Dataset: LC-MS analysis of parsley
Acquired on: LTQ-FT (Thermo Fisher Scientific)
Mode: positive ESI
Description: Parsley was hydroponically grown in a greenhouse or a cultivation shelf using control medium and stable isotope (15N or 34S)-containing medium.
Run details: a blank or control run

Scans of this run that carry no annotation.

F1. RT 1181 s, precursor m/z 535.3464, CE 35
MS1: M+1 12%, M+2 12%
519.258 (100), 281.102 (44), 267.100 (14), 265.029 (4), 298.722 (3)

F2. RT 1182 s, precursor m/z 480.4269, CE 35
390.044 (100), 462.886 (95), 438.764 (53), 433.255 (50), 399.745 (34), 383.157 (32), 417.879 (32), 403.224 (30), 443.980 (28), 460.881 (23)

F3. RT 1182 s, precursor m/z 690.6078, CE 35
654.676 (100), 630.973 (81), 673.034 (81), 644.286 (49)

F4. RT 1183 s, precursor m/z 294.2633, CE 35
249.067 (100), 172.992 (4), 275.928 (3), 234.888 (3)

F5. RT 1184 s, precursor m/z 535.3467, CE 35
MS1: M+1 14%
519.235 (100), 281.178 (44), 267.106 (8), 283.023 (4), 298.755 (4)

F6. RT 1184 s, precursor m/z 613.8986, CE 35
529.588 (100), 567.906 (92), 425.781 (56)

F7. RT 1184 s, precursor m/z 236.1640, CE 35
166.015 (100), 151.082 (9), 221.077 (3)

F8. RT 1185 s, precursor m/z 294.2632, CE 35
249.035 (100), 275.854 (6), 252.957 (3), 276.725 (3)

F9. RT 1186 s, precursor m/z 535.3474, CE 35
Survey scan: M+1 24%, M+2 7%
519.331 (100), 281.115 (39), 267.071 (14), 298.729 (7), 282.901 (2), 265.057 (2)

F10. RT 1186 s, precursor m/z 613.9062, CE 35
357.145 (100), 599.532 (54), 597.225 (31), 522.977 (27), 465.853 (25), 483.848 (24), 518.230 (21)

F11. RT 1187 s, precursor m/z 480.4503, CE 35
461.885 (100), 464.088 (29), 421.020 (16), 433.756 (13), 381.845 (12), 297.019 (12), 439.169 (12), 436.933 (9), 441.844 (8), 434.662 (7), 444.268 (5)

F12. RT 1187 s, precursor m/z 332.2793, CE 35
313.857 (100), 253.976 (25), 286.811 (21), 271.740 (20), 288.193 (20), 195.184 (19), 290.870 (17), 314.808 (15), 255.971 (15), 243.859 (10), 255.033 (8), 234.947 (7), 225.875 (7), 285.780 (6), 261.181 (6), 289.684 (5), 269.157 (5), 228.285 (5)

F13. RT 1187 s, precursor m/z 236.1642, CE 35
166.007 (100), 151.121 (10), 221.093 (4)

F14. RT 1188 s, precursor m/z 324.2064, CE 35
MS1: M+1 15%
268.167 (100), 278.969 (5), 212.228 (3)

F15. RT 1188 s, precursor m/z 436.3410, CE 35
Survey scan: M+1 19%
391.002 (100), 278.862 (2)

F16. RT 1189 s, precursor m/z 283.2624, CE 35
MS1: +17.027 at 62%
265.209 (100), 247.277 (44), 266.965 (21), 94.980 (18), 109.023 (17), 135.057 (17), 149.109 (17), 163.120 (10), 241.199 (8), 97.003 (7), 268.178 (7), 120.928 (7), 123.033 (6), 165.148 (5), 110.919 (5), 155.027 (5), 169.085 (5), 125.089 (5)

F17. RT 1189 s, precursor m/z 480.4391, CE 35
407.679 (100), 463.089 (73), 345.961 (72), 439.780 (49), 381.891 (45), 421.267 (42), 462.129 (39), 434.091 (32)

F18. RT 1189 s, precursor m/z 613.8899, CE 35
578.740 (100), 597.567 (95), 554.138 (85), 595.722 (85), 339.022 (61), 449.246 (53)

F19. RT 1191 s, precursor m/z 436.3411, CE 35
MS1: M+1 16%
391.062 (100), 390.286 (5), 279.042 (4), 148.826 (3)

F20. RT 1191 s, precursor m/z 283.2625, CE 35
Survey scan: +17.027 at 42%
265.281 (100), 247.223 (65), 135.031 (26), 94.954 (24), 149.139 (22), 266.930 (22), 109.030 (14), 121.008 (11), 241.101 (10), 97.041 (8), 163.184 (8), 106.957 (8), 195.121 (7), 83.069 (6), 136.850 (6), 123.068 (6), 125.055 (5), 191.136 (5)

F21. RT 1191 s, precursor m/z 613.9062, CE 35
509.525 (100), 578.586 (97), 596.054 (90), 358.141 (83), 520.206 (53), 600.635 (48), 572.735 (44), 359.353 (25)

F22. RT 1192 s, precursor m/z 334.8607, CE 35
316.855 (100), 289.109 (51), 318.936 (31), 255.012 (27), 293.694 (27), 275.892 (26), 209.198 (22), 227.288 (19), 291.926 (18), 243.046 (13), 290.828 (13), 148.927 (12), 287.981 (12), 279.062 (10), 264.798 (9), 302.923 (8), 277.195 (7), 253.218 (7)

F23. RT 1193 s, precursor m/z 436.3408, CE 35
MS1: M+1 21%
390.971 (100), 148.974 (3)

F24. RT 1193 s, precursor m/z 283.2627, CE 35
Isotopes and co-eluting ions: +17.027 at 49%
265.145 (100), 266.938 (27), 135.036 (22), 94.960 (16), 149.060 (13), 109.108 (12), 163.064 (10), 237.010 (9), 121.071 (7), 151.071 (6), 191.198 (6), 106.957 (6), 123.094 (6), 137.004 (5), 97.081 (5), 111.074 (4), 241.113 (4), 165.017 (4)

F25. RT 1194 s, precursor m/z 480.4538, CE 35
463.192 (100), 421.060 (59), 369.364 (54), 438.843 (40), 394.105 (34), 464.945 (29), 364.964 (29), 464.167 (25), 452.695 (24), 392.845 (20), 461.894 (18)

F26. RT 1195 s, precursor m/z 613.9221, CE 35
596.336 (100), 567.933 (55), 358.191 (35), 597.353 (31), 539.938 (28), 343.139 (18)

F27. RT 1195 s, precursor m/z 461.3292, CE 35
193.009 (100), 207.052 (82), 209.073 (20), 224.971 (17), 191.074 (15), 442.942 (3), 211.107 (3), 188.985 (2)

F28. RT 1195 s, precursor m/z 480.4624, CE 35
462.527 (100), 383.139 (74), 463.134 (61), 400.927 (45), 292.941 (42), 438.719 (39), 456.167 (33), 382.122 (24), 431.814 (20), 421.064 (19), 445.087 (12)

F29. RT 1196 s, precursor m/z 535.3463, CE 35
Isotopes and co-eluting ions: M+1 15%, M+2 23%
520.294 (100), 282.075 (30), 281.051 (27), 519.679 (21), 266.921 (17), 268.117 (3), 502.978 (2)

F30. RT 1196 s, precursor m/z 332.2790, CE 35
313.883 (100), 291.018 (36), 296.976 (35), 155.080 (17), 286.049 (14), 253.206 (13), 273.197 (12), 257.810 (10), 277.244 (9), 274.194 (9), 248.148 (8), 176.915 (7), 234.027 (7), 237.950 (7), 178.135 (6), 228.041 (6), 269.108 (5), 99.065 (5)

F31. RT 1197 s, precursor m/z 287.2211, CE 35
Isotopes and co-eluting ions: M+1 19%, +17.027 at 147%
269.328 (100), 174.967 (50), 271.033 (44), 177.038 (30), 224.999 (30), 231.118 (29), 199.061 (27), 149.024 (19), 272.066 (18), 223.020 (16), 227.170 (16), 259.291 (14), 241.050 (13), 217.001 (11), 159.009 (11), 124.978 (11), 161.112 (9), 146.859 (8)

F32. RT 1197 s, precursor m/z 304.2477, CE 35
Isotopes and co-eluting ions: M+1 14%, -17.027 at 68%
286.970 (100), 286.235 (34), 262.883 (16), 198.888 (9), 244.742 (5), 219.067 (4), 257.998 (3), 289.061 (3), 285.303 (3), 258.978 (3), 212.849 (3), 269.005 (2)

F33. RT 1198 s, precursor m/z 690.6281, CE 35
592.928 (100), 672.438 (32), 673.572 (26)

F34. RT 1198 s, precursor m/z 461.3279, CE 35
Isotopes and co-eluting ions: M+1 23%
192.993 (100), 206.987 (88), 224.917 (21), 208.951 (16), 190.954 (15), 442.911 (5), 176.903 (4), 210.970 (3)

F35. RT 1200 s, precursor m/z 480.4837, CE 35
462.041 (100), 400.153 (81), 435.082 (38), 439.764 (38), 391.387 (35), 287.349 (32), 407.112 (28), 423.203 (25), 392.183 (24), 361.277 (24), 390.052 (21)

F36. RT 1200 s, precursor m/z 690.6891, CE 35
690.540 (100)

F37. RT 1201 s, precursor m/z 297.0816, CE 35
281.102 (100), 279.136 (26), 243.168 (2)

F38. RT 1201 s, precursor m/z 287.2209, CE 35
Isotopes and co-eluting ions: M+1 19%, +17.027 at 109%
269.110 (100), 174.926 (74), 270.865 (56), 224.999 (46), 222.988 (37), 125.050 (35), 199.184 (28), 242.177 (25), 163.054 (17), 123.053 (16), 110.850 (16), 177.131 (16), 187.048 (14), 211.147 (14), 215.258 (14), 185.174 (13), 216.074 (11), 231.247 (11)

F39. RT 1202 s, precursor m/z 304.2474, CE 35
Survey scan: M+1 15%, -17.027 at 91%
286.950 (100), 286.055 (34), 262.933 (20), 199.067 (8), 210.879 (5), 111.132 (4), 196.120 (2)

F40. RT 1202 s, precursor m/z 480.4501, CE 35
434.161 (100), 435.092 (53), 439.051 (29), 267.948 (21), 461.978 (21), 392.865 (21), 343.801 (20)

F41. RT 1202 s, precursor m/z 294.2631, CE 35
249.002 (100), 276.002 (4)

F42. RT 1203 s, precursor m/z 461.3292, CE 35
193.014 (100), 206.989 (77), 209.039 (16), 190.950 (15), 224.989 (11), 211.148 (8), 443.211 (4), 442.367 (4), 207.864 (3), 194.868 (2), 177.025 (2)

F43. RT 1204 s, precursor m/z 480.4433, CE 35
463.069 (100), 387.824 (69), 439.949 (61), 433.779 (35), 329.105 (34), 465.684 (30), 435.367 (27), 464.943 (20), 417.463 (20)

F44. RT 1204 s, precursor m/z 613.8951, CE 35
358.086 (100), 585.555 (97), 509.939 (88), 597.068 (65), 577.786 (39)

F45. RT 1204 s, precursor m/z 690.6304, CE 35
654.968 (100), 652.210 (95), 600.212 (93), 584.293 (36), 672.678 (33)

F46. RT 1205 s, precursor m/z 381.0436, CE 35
363.004 (100), 334.901 (77), 353.004 (45), 339.848 (42), 283.138 (27), 203.151 (26), 289.283 (25), 364.917 (25), 286.207 (21), 363.652 (20), 307.109 (16), 291.081 (15), 281.100 (15), 336.908 (15), 321.312 (8), 366.104 (6), 346.885 (6)

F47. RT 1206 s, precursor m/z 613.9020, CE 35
595.690 (100), 559.862 (71), 577.565 (45)

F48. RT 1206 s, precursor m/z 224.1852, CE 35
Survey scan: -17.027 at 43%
207.039 (100), 208.030 (72), 182.880 (50), 210.074 (6), 177.948 (4), 182.186 (3), 205.965 (3), 196.083 (3), 200.923 (3), 208.950 (2)

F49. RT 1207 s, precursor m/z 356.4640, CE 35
337.822 (100), 267.917 (89), 314.909 (79), 259.928 (72), 310.866 (46), 332.875 (45), 319.749 (30), 267.010 (28), 163.072 (24), 278.033 (19), 117.971 (17), 259.156 (15), 327.404 (14), 269.121 (13), 296.879 (11)

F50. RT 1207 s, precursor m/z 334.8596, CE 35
227.129 (100), 225.028 (83), 306.131 (75), 291.095 (50), 317.992 (43), 288.822 (40), 275.187 (40), 265.229 (38), 314.332 (37), 293.942 (35), 242.844 (32), 256.122 (25), 171.098 (20), 166.115 (20), 108.960 (18), 273.246 (17), 173.102 (16)

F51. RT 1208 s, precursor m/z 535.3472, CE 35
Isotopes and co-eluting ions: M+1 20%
519.318 (100), 281.069 (47), 267.099 (12), 265.084 (3)

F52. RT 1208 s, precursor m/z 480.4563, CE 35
461.913 (100), 434.339 (79), 334.206 (75), 302.831 (61), 405.296 (58), 417.309 (51), 478.022 (47), 461.019 (44), 438.082 (44), 371.058 (40)

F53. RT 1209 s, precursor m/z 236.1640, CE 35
166.002 (100), 151.020 (9), 221.118 (3), 180.094 (2)

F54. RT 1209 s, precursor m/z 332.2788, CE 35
313.808 (100), 290.885 (39), 314.858 (29), 254.951 (21), 285.997 (18), 296.980 (16), 258.268 (9), 230.023 (9), 302.306 (9), 272.096 (7), 227.136 (6), 212.024 (6), 317.989 (6), 273.086 (5), 256.169 (5), 269.152 (4), 260.871 (4), 177.098 (4)

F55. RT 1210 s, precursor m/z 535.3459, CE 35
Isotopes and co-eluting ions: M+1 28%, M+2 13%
519.276 (100), 281.052 (44), 267.083 (13), 265.137 (5), 283.026 (3)

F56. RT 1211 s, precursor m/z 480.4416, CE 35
462.742 (100), 463.422 (28), 445.058 (22), 439.808 (16), 465.848 (16), 248.257 (15)

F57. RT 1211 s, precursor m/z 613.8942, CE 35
595.167 (100), 525.945 (95), 597.057 (89), 357.230 (89), 404.187 (49), 521.933 (30), 358.232 (27), 596.037 (22)

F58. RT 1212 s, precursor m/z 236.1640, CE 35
165.987 (100), 151.031 (9), 221.177 (3)

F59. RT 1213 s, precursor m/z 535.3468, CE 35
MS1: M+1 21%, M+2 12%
519.251 (100), 281.074 (40), 266.998 (13), 298.781 (4), 283.054 (2)

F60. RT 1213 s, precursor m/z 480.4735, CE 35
343.342 (100), 462.206 (57), 438.696 (56), 433.997 (54), 362.310 (50), 367.934 (39), 437.124 (35), 421.064 (30), 444.782 (29), 439.401 (29), 421.974 (24), 419.895 (16)
